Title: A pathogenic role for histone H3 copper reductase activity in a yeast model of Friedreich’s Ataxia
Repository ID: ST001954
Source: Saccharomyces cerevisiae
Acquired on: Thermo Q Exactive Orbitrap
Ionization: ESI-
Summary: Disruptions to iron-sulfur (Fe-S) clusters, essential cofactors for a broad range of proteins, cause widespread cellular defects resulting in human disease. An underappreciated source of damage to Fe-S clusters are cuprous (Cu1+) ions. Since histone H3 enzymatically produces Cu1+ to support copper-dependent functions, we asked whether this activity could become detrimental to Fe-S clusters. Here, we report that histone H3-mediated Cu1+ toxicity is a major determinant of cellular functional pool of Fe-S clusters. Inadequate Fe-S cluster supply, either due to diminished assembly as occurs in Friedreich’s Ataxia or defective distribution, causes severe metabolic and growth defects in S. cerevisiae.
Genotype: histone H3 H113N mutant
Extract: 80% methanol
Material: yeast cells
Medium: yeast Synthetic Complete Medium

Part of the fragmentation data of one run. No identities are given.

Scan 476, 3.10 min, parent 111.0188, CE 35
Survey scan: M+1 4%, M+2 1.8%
68.9945; 999

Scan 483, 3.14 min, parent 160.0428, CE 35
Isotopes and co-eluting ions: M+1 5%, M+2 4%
58.9948; 283
70.0649; 232
71.0127; 21
82.0649; 75
114.0549; 376
116.0528; 999
117.0565; 27
160.0426; 120

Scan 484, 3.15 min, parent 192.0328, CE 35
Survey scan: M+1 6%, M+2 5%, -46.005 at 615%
71.0126; 92
91.0211; 24
105.0002; 36
114.0549; 999
115.0584; 27
158.0451; 33
192.0330; 29

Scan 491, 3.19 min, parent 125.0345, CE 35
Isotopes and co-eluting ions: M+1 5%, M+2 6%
69.0332; 38
72.0518; 14
77.9666; 16
81.0334; 32
96.9588; 92
97.0281; 23
125.0345; 999

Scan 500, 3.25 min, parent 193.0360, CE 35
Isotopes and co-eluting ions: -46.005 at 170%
59.0126; 64
71.0126; 118
72.0160; 59
79.9563; 44
83.0176; 42
91.0211; 827
101.0230; 42
105.0367; 638
106.9119; 42
114.0549; 859
115.0583; 999
116.0593; 54
121.0282; 57
130.9920; 56
154.0528; 58
159.0483; 54

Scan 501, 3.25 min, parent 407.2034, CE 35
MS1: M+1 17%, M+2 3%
88.0392; 132
142.0862; 140
146.0812; 63
188.0920; 999
218.1030; 87

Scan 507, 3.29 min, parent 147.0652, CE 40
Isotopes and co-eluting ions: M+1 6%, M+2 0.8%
57.0332; 25
71.0489; 561
72.0523; 17
73.0283; 43
85.0282; 316
99.0437; 12
101.0232; 230
101.0595; 29
103.0388; 97
129.0545; 34
147.0652; 999

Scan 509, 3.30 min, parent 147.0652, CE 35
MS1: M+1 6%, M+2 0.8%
71.0492; 999
85.0281; 354
87.0325; 461
103.0281; 383
108.0446; 374
131.0609; 386
134.0222; 475

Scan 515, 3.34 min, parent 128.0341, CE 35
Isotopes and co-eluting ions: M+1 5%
58.9925; 9
68.9943; 5
82.0287; 34
84.0441; 10
128.0341; 999

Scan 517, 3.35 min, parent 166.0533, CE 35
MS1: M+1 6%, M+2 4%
65.8878; 51
68.9941; 65
71.9202; 57
81.9519; 999
81.9599; 172
82.9597; 57
122.0597; 240
124.0750; 96
125.0959; 82
127.0497; 86
138.0546; 198
150.0552; 655
150.9873; 78

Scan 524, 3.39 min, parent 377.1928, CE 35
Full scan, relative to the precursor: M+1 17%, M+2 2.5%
114.0912; 27
142.0862; 172
188.0920; 999

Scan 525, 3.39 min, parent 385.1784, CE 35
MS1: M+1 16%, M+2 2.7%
114.0547; 11
126.0912; 23
170.0814; 6
172.0774; 26
214.0887; 209
385.1788; 999

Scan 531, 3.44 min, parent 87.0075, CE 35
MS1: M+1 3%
58.0048; 169
59.0126; 999
71.0126; 441
72.9918; 364

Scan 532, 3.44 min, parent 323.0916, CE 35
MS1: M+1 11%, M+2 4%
80.9639; 406
133.9905; 999

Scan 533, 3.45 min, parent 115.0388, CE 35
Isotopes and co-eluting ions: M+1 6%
59.0126; 124
60.9918; 63
63.9610; 39
71.0125; 31
71.0489; 28
72.0078; 570
72.9682; 40
73.0282; 999
74.0234; 639
75.0073; 36
87.0438; 30
99.0073; 86
99.9248; 70

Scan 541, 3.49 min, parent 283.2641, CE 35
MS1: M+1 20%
131.0200; 7
217.1091; 6
283.2642; 999

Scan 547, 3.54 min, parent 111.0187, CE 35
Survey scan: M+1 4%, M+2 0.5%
55.9592; 7
111.0188; 999

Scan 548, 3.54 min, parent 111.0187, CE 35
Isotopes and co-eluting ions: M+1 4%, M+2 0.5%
68.9944; 999
87.0075; 23

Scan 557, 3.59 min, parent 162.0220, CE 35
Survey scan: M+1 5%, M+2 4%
58.0524; 20
74.9898; 23
75.0075; 182
84.0442; 999
87.0078; 36
96.9651; 37
98.0238; 75
128.0343; 33
134.0474; 26
145.0500; 51
162.0213; 115

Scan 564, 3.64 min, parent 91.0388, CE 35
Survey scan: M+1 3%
58.0047; 166
59.0126; 999
71.0126; 165
72.9918; 372
74.9894; 73
89.0231; 201
91.0383; 106

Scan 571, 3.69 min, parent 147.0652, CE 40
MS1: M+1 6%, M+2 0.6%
57.0333; 90
59.0126; 999
73.0284; 27
85.0282; 148
101.0231; 107
103.0386; 36
147.0653; 302

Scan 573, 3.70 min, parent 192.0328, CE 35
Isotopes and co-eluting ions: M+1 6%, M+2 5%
71.0125; 129
79.9562; 55
80.9641; 47
85.0282; 47
114.0549; 858
115.0584; 999
151.0773; 40
178.9191; 41

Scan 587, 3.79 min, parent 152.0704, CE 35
78.9846; 958
99.8755; 383
108.0441; 402
108.0553; 999
108.0805; 508
109.0281; 444
124.0619; 442
126.0547; 789
128.8533; 381
152.0706; 726

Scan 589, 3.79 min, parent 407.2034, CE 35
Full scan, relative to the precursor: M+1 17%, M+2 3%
88.0391; 151
114.0913; 20
142.0862; 138
146.0812; 68
188.0920; 999
218.1030; 94

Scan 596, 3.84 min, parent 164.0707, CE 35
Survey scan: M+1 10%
72.0078; 306
147.0441; 999
148.0476; 54
164.0706; 543

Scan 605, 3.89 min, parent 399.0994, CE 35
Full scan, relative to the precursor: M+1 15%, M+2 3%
78.9578; 999
96.9684; 317
357.0892; 190
399.0988; 26

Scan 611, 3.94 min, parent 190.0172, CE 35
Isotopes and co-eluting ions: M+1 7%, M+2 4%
57.0334; 38
59.0124; 52
71.0127; 53
73.0280; 57
74.0233; 49
85.0283; 318
87.0075; 464
111.0076; 999
111.0554; 53
112.0393; 472
113.0427; 733
114.0549; 445
143.0449; 87
155.0448; 91

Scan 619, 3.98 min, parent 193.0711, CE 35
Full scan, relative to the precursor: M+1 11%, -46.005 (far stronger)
59.0124; 187
71.8852; 209
74.0234; 338
75.9359; 192
124.0767; 269
130.9916; 290
133.0496; 999
151.0871; 442

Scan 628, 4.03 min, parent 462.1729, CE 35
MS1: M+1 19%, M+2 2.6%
71.0126; 71
88.0392; 999
146.0812; 366
173.0922; 40
174.0960; 23
218.1030; 632

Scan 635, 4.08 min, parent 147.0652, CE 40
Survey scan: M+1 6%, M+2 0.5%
57.0333; 65
59.0126; 999
70.0285; 23
147.0654; 156

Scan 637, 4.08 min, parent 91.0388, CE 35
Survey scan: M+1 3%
58.0048; 157
59.0126; 999
71.0126; 165
72.9918; 367
74.9895; 23
89.0231; 194
91.0388; 118

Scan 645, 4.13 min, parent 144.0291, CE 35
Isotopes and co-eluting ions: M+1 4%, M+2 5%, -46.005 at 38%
57.0333; 68
59.0125; 999
102.0548; 27

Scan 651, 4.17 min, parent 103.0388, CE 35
59.0125; 113
60.0078; 999
72.0078; 645
72.9918; 330
74.0235; 658
75.0074; 140

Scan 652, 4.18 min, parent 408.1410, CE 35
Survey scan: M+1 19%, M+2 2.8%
72.0078; 53
82.0286; 23
110.0236; 444
111.0188; 91
120.0441; 24
140.0341; 80
147.0441; 265
152.0343; 119
153.0296; 65
164.0345; 46
164.0707; 999
200.0558; 313
243.0620; 230

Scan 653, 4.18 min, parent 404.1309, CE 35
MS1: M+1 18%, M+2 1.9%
70.0285; 190
74.0234; 645
98.0234; 107
116.0341; 780
160.0605; 999

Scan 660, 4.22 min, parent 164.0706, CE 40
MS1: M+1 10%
72.0078; 391
91.0543; 33
92.0494; 33
103.0540; 25
120.0443; 98
147.0442; 999
148.0474; 60
164.0708; 379

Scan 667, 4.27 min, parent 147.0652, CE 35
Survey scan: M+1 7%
59.0125; 523
61.0167; 325
70.0285; 343
71.0125; 156
71.0320; 131
72.9917; 106
75.0075; 999
91.0384; 104
93.0000; 95
95.9750; 157

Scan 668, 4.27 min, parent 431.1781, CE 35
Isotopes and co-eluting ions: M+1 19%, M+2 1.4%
73.0394; 47
130.0862; 164
143.1178; 179
187.1079; 999

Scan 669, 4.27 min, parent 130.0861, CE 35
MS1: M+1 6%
84.0807; 5
86.0234; 9
88.0391; 152
130.0862; 999

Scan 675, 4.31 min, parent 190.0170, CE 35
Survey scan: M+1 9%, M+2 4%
57.0332; 34
59.0126; 34
71.0126; 32
85.0282; 291
87.0075; 397
99.0074; 95
101.0231; 21
101.0402; 31
111.0076; 999
112.0392; 248
113.0426; 332
113.0707; 75
114.0550; 54
115.9197; 99
116.9274; 26
117.0354; 427
129.0179; 80
130.0652; 34
145.0480; 35
147.0437; 47

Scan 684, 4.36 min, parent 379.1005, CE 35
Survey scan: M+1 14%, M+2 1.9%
92.0241; 53
135.0301; 999

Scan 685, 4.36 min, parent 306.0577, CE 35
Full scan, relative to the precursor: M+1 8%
61.9871; 999
128.0341; 23
143.0450; 36

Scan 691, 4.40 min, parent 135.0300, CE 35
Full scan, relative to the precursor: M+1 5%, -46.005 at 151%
65.0133; 10
92.0242; 415
93.0275; 15
135.0301; 999

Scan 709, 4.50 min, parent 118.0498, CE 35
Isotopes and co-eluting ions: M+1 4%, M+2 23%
59.0126; 220
71.0126; 98
72.0078; 891
72.0442; 20
72.9918; 51
74.0234; 999
98.0237; 28
118.0498; 502

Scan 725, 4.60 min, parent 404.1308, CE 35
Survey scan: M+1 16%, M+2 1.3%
58.0285; 43
59.0126; 480
70.0285; 48
74.0234; 127
82.0284; 22
98.0236; 40
110.0236; 384
110.0711; 402
111.0189; 69
116.0341; 170
116.0709; 36
118.0498; 184
128.0341; 556
132.0557; 31
134.0711; 55
140.0342; 69
142.0498; 70
152.0345; 92
152.0817; 46
153.0296; 59
154.0612; 402
160.0606; 749
178.0615; 31
196.0720; 999
200.0556; 251
243.0620; 190

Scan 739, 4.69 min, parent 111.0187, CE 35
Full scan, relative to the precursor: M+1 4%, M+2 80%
66.6342; 12
111.0188; 999

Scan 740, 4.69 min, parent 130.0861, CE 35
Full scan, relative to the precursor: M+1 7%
84.0809; 8
130.0862; 999

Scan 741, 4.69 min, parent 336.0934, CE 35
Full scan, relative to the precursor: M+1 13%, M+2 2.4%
128.0341; 999

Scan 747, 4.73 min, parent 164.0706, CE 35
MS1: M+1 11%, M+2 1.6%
72.0078; 305
72.9919; 20
75.0075; 21
92.0494; 281
101.0233; 21
120.0443; 873
121.0288; 38
121.0479; 52
147.0442; 999
148.0478; 54
164.0708; 505

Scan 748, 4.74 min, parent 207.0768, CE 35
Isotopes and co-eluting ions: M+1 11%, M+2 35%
59.0126; 102
71.0126; 216
72.0078; 109
85.0284; 32
87.0076; 94
89.0232; 120
99.0075; 81
101.0232; 34
113.0233; 58
117.0182; 30
118.0650; 142
128.0494; 270
131.0365; 138
144.0444; 999
146.0601; 635
172.0396; 70
190.0502; 283

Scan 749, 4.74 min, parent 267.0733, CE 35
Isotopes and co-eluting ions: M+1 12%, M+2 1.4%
135.0301; 999
267.0734; 187
